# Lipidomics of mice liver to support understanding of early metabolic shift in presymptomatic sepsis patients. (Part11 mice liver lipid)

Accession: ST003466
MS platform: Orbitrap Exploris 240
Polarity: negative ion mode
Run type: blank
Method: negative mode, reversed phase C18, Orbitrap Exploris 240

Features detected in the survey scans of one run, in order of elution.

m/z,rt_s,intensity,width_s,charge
478.390,1057,4.1e4,37,-
908.777,1057,3.6e4,11,-
651.876,1057,3.4e4,37,-
857.779,1057,3.0e4,8,-
418.915,1057,3.0e4,13,-
407.899,1057,2.4e4,11,-
447.143,1057,3.6e4,14,-
924.753,1057,3.3e4,6,-
620.844,1057,3.0e4,12,-
307.923,1057,2.6e4,5,-
628.796,1058,4.0e4,39,-
696.782,1058,3.6e4,6,-
725.815,1058,3.3e4,26,-
203.941,1058,3.2e4,34,-
217.866,1058,3.1e4,14,-
593.122,1058,2.6e4,8,-
375.909,1058,2.5e4,6,-
354.849,1058,2.5e4,7,-
424.833,1058,2.5e4,6,-
220.871,1059,2.5e4,9,-
422.836,1059,2.4e4,3,-
747.806,1059,3.4e4,11,-
475.175,1059,3.1e4,12,-
404.882,1059,3.0e4,18,-
564.820,1059,2.8e4,28,-
679.819,1060,3.8e4,23,-
583.888,1060,3.7e4,15,-
934.780,1060,3.2e4,7,-
460.864,1060,2.7e4,42,-
588.827,1061,3.6e4,27,-
515.131,1061,3.5e4,7,-
707.845,1061,2.9e4,6,-
770.866,1061,2.6e4,13,-
227.495,1061,3.4e4,36,-
507.814,1061,3.2e4,5,-
733.831,1061,3.1e4,13,-
912.788,1061,2.9e4,15,-
478.943,1061,2.8e4,9,-
764.769,1061,2.7e4,11,-
364.938,1061,2.6e4,10,-
453.867,1062,3.9e4,164,-
519.839,1062,2.6e4,6,-
239.067,1062,2.5e4,11,-
624.862,1062,4.5e4,16,-
535.289,1062,3.4e4,17,-
381.958,1062,2.8e4,10,-
417.899,1062,2.8e4,45,-
711.836,1062,2.7e4,11,-
492.898,1062,2.6e4,11,-
699.810,1062,2.5e4,5,-
575.801,1062,2.5e4,7,-
692.849,1064,3.3e4,4,-
245.893,1064,3.1e4,21,-
629.828,1064,3.0e4,38,-
451.852,1064,2.9e4,14,-
918.807,1064,3.4e4,13,-
792.790,1064,3.4e4,9,-
710.761,1064,2.9e4,13,-
229.921,1064,2.7e4,8,-
496.832,1065,3.0e4,30,-
722.786,1065,2.9e4,7,-
846.738,1065,2.5e4,6,-
596.840,1066,4.2e4,88,-
870.804,1066,3.8e4,13,-
490.824,1066,3.7e4,74,-
902.762,1066,3.4e4,6,-
842.788,1066,2.8e4,10,-
632.807,1066,2.7e4,5,-
647.860,1066,3.1e4,7,-
372.901,1066,3.0e4,35,-
410.162,1066,2.6e4,16,-
715.786,1066,2.6e4,12,-
700.795,1067,3.5e4,15,-
295.954,1067,3.5e4,7,-
561.840,1067,3.5e4,9,-
232.932,1067,3.4e4,9,-
200.940,1067,3.0e4,6,-
218.934,1067,2.8e4,15,-
271.228,1067,2.6e4,5,-
815.792,1067,2.4e4,4,-
345.171,1068,3.1e4,6,-
723.803,1068,2.9e4,7,-
422.836,1068,3.7e4,8,-
475.174,1068,3.3e4,14,-
715.849,1069,2.9e4,5,-
429.860,1069,2.5e4,7,-
518.824,1070,3.8e4,13,-
908.776,1070,3.7e4,5,-
528.852,1070,3.6e4,37,-
386.861,1070,2.6e4,9,-
575.863,1070,4.2e4,39,-
867.808,1070,3.8e4,32,-
228.963,1070,3.5e4,23,-
605.845,1070,3.1e4,24,-
478.943,1070,2.9e4,9,-
632.807,1070,2.8e4,7,-
392.856,1070,2.4e4,9,-
504.134,1071,4.1e4,26,-
857.774,1071,2.6e4,5,-
515.132,1072,3.4e4,15,-
247.890,1072,3.3e4,5,-
664.828,1072,2.8e4,5,-
250.965,1072,2.4e4,20,-
489.214,1072,3.7e4,36,-
611.862,1072,3.5e4,16,-
707.845,1072,2.9e4,7,-
427.862,1072,2.8e4,9,-
394.175,1072,2.5e4,9,-
516.826,1073,4.0e4,25,-
934.782,1073,3.2e4,9,-
219.950,1073,3.1e4,12,-
585.271,1073,3.0e4,16,-
400.926,1073,3.0e4,7,-
208.936,1073,2.9e4,4,-
609.557,1073,2.8e4,7,-
614.832,1073,2.7e4,13,-
762.771,1074,4.7e4,25,-
390.880,1074,3.7e4,75,-
557.201,1074,3.6e4,7,-
355.158,1074,3.2e4,14,-
369.127,1074,3.1e4,24,-
221.903,1074,3.0e4,22,-
634.822,1074,3.0e4,4,-
418.916,1074,3.0e4,12,-
764.768,1074,2.7e4,6,-
364.938,1075,3.3e4,12,-
860.777,1075,2.8e4,13,-
349.912,1075,2.8e4,5,-
469.870,1075,2.4e4,9,-
317.892,1076,2.6e4,8,-
747.805,1076,4.8e4,10,-
620.845,1076,2.8e4,10,-
637.833,1076,2.4e4,16,-
247.890,1076,2.4e4,3,-
856.765,1077,4.4e4,25,-
318.952,1077,3.3e4,24,-
360.858,1077,3.0e4,7,-
340.899,1077,3.0e4,21,-
217.866,1077,2.8e4,20,-
494.106,1077,2.7e4,3,-
367.244,1077,2.5e4,5,-
200.940,1077,2.4e4,7,-
665.843,1078,4.5e4,36,-
861.789,1078,3.9e4,9,-
727.812,1078,3.2e4,11,-
282.941,1078,3.2e4,23,-
515.901,1078,2.5e4,11,-
554.890,1078,2.5e4,7,-
692.849,1078,4.0e4,16,-
876.821,1078,3.5e4,27,-
1101.877,1078,3.4e4,11,-
657.888,1078,3.3e4,20,-
443.897,1078,2.6e4,7,-
790.774,1078,2.5e4,11,-
770.865,1078,2.5e4,9,-
757.836,1079,3.6e4,32,-
205.988,1079,3.0e4,6,-
518.823,1079,2.9e4,5,-
632.807,1079,2.8e4,9,-
842.788,1079,2.6e4,5,-
791.790,1080,3.5e4,11,-
688.832,1080,2.9e4,12,-
802.817,1080,4.3e4,20,-
643.850,1080,4.0e4,43,-
433.128,1080,2.9e4,6,-
348.984,1080,2.6e4,11,-
666.060,1080,2.5e4,8,-
723.805,1081,4.0e4,9,-
934.779,1081,3.0e4,5,-
857.779,1082,3.0e4,11,-
803.831,1082,2.8e4,18,-
486.903,1082,2.7e4,8,-
488.886,1082,4.2e4,44,-
631.824,1082,3.3e4,18,-
732.816,1082,3.1e4,24,-
673.835,1082,2.5e4,10,-
322.893,1083,4.2e4,86,-
516.826,1083,3.3e4,6,-
305.849,1083,3.2e4,5,-
725.815,1084,3.9e4,9,-
305.216,1084,4.7e4,29,-
492.109,1084,3.7e4,22,-
271.921,1084,3.6e4,30,-
303.939,1084,3.5e4,14,-
221.842,1084,2.9e4,23,-
361.872,1084,2.9e4,7,-
424.910,1084,2.4e4,14,-
679.818,1085,3.8e4,17,-
354.849,1085,3.4e4,29,-
521.855,1086,3.9e4,34,-
475.175,1086,3.4e4,10,-
655.815,1086,3.0e4,7,-
647.860,1086,2.9e4,5,-
562.823,1086,4.0e4,22,-
462.880,1086,3.2e4,24,-
495.849,1086,3.2e4,11,-
834.774,1087,3.8e4,7,-
722.786,1087,3.1e4,19,-
612.849,1087,2.7e4,5,-
317.892,1087,2.7e4,5,-
489.214,1088,3.8e4,9,-
511.885,1088,3.4e4,5,-
784.829,1088,3.4e4,4,-
496.832,1088,3.1e4,7,-
611.861,1088,3.1e4,14,-
298.156,1088,2.8e4,10,-
564.820,1088,3.5e4,10,-
360.857,1088,3.3e4,9,-
793.803,1088,3.1e4,6,-
324.869,1088,2.5e4,6,-
710.824,1089,4.7e4,18,-
247.890,1089,2.8e4,9,-
391.031,1089,2.8e4,3,-
232.932,1089,4.0e4,6,-
546.932,1089,3.2e4,10,-
345.171,1089,2.6e4,10,-
286.922,1089,2.4e4,10,-
657.829,1090,4.0e4,36,-
404.882,1090,3.4e4,22,-
766.784,1091,4.1e4,42,-
519.839,1091,3.1e4,13,-
422.230,1091,3.0e4,10,-
512.167,1091,2.6e4,6,-
654.799,1091,4.5e4,51,-
520.872,1091,4.2e4,28,-
229.921,1091,3.7e4,16,-
353.200,1091,2.5e4,8,-
774.800,1092,5.7e4,20,-
383.143,1092,3.9e4,89,-
632.807,1092,2.9e4,8,-
422.836,1092,2.8e4,11,-
375.909,1092,2.6e4,8,-
342.969,1093,4.2e4,32,-
784.830,1093,4.1e4,25,-
830.762,1093,3.4e4,10,-
857.778,1093,3.2e4,9,-
588.827,1093,3.2e4,20,-
609.558,1093,3.0e4,13,-
809.849,1093,4.2e4,34,-
792.789,1093,3.7e4,16,-
369.127,1093,3.3e4,24,-
205.988,1093,3.1e4,29,-
220.871,1093,2.9e4,9,-
461.116,1093,2.6e4,5,-
208.937,1093,2.6e4,3,-
475.858,1094,3.3e4,16,-
856.766,1094,3.1e4,8,-
264.934,1094,3.0e4,22,-
254.101,1094,3.0e4,7,-
825.824,1094,2.6e4,5,-
611.861,1095,3.8e4,15,-
579.872,1095,3.7e4,13,-
912.788,1095,3.7e4,38,-
528.852,1095,3.5e4,24,-
651.878,1095,3.3e4,8,-
583.118,1095,3.2e4,13,-
922.817,1095,3.1e4,12,-
427.862,1095,2.9e4,11,-
537.859,1095,2.7e4,12,-
515.902,1095,2.7e4,5,-
349.911,1095,2.6e4,16,-
586.811,1095,4.2e4,57,-
496.833,1095,2.7e4,5,-
657.888,1096,3.3e4,7,-
460.865,1096,2.9e4,21,-
339.912,1096,2.5e4,11,-
535.289,1097,3.2e4,9,-
802.815,1097,2.8e4,15,-
783.772,1097,2.7e4,9,-
372.902,1097,2.5e4,8,-
478.943,1097,3.1e4,16,-
644.850,1097,2.5e4,8,-
867.808,1098,4.1e4,9,-
250.965,1098,2.9e4,12,-
233.930,1098,2.5e4,9,-
679.819,1099,4.7e4,26,-
710.761,1099,3.2e4,7,-
200.940,1099,3.2e4,22,-
298.156,1099,3.2e4,10,-
369.904,1099,2.6e4,5,-
788.777,1099,5.1e4,62,-
207.837,1099,3.7e4,7,-
792.788,1099,3.4e4,13,-
303.939,1099,3.1e4,9,-
803.831,1099,3.0e4,4,-
221.842,1099,2.7e4,9,-
363.942,1100,4.5e4,7,-
692.849,1100,3.7e4,43,-
508.876,1100,3.1e4,14,-
227.967,1100,2.9e4,18,-
504.135,1100,2.7e4,6,-
928.833,1100,2.6e4,18,-
844.800,1101,4.5e4,31,-
419.319,1101,3.4e4,7,-
876.821,1101,2.5e4,11,-
307.923,1101,2.5e4,14,-
478.922,1102,3.7e4,30,-
494.106,1102,3.3e4,15,-
519.839,1102,3.3e4,19,-
422.230,1102,2.4e4,13,-
642.836,1103,3.1e4,7,-
496.832,1103,2.5e4,10,-
710.824,1103,2.9e4,13,-
725.878,1103,2.9e4,4,-
597.134,1103,2.9e4,14,-
452.884,1103,2.8e4,28,-
360.857,1104,3.0e4,13,-
656.813,1104,2.9e4,3,-
587.827,1105,3.4e4,17,-
720.789,1105,5.3e4,84,-
830.761,1105,3.4e4,9,-
711.776,1105,2.9e4,8,-
391.031,1105,2.7e4,7,-
593.122,1105,2.6e4,6,-
537.859,1105,2.5e4,8,-
918.806,1106,5.0e4,27,-
340.899,1106,3.4e4,13,-
426.848,1106,2.6e4,16,-
410.162,1107,3.7e4,86,-
453.867,1107,3.7e4,33,-
295.955,1107,2.7e4,13,-
507.294,1107,2.5e4,9,-
504.135,1107,3.7e4,38,-
424.833,1107,3.5e4,80,-
512.166,1107,3.2e4,15,-
800.805,1107,2.5e4,7,-
220.871,1107,2.5e4,7,-
725.814,1108,4.1e4,18,-
345.172,1108,3.2e4,10,-
657.889,1108,3.2e4,12,-
618.767,1108,2.8e4,16,-
488.886,1109,3.8e4,61,-
462.880,1109,3.6e4,14,-
332.940,1109,3.4e4,7,-
318.952,1109,3.1e4,12,-
228.964,1109,2.5e4,5,-
490.824,1109,4.9e4,18,-
374.867,1109,2.6e4,5,-
757.836,1110,3.7e4,32,-
495.849,1111,4.5e4,29,-
723.803,1111,3.8e4,14,-
302.899,1111,2.9e4,28,-
417.899,1111,3.5e4,6,-
227.495,1111,3.3e4,29,-
857.778,1111,3.3e4,11,-
656.813,1112,2.9e4,4,-
601.803,1112,2.8e4,7,-
803.831,1112,2.5e4,5,-
309.174,1113,3.8e4,70,-
632.807,1113,3.0e4,7,-
925.768,1113,2.7e4,5,-
290.856,1113,2.7e4,11,-
443.897,1113,3.5e4,7,-
698.797,1114,3.8e4,16,-
271.921,1114,3.3e4,9,-
486.903,1114,3.3e4,23,-
494.836,1114,3.0e4,14,-
607.328,1114,2.9e4,6,-
339.912,1114,2.8e4,9,-
856.764,1114,4.0e4,11,-
410.935,1114,4.0e4,27,-
427.862,1114,3.4e4,13,-
611.861,1114,3.3e4,7,-
651.875,1114,2.7e4,3,-
378.276,1115,5.0e4,101,-
679.850,1115,3.0e4,7,-
711.838,1115,2.8e4,5,-
369.903,1115,2.8e4,4,-
725.876,1115,2.6e4,7,-
394.891,1116,4.1e4,5,-
422.836,1117,3.4e4,24,-
349.912,1117,3.2e4,17,-
375.910,1117,2.5e4,8,-
379.931,1118,4.8e4,18,-
209.079,1118,4.1e4,55,-
575.801,1118,3.4e4,20,-
305.849,1118,4.3e4,18,-
654.798,1118,4.2e4,30,-
579.872,1118,3.2e4,47,-
300.884,1118,3.2e4,12,-
369.127,1118,3.0e4,9,-
546.932,1118,2.7e4,12,-
528.852,1119,3.8e4,49,-
642.836,1119,3.5e4,24,-
206.942,1120,4.5e4,12,-
583.118,1120,4.0e4,34,-
562.823,1120,3.3e4,12,-
908.776,1120,3.8e4,8,-
438.874,1120,3.5e4,4,-
298.156,1120,3.4e4,14,-
723.803,1121,3.9e4,28,-
535.289,1121,3.7e4,31,-
924.753,1121,2.6e4,6,-
250.965,1121,2.6e4,22,-
344.135,1122,4.4e4,81,-
732.815,1122,3.6e4,12,-
601.804,1122,3.6e4,11,-
657.828,1122,3.2e4,9,-
815.795,1122,3.2e4,5,-
612.848,1122,3.1e4,11,-
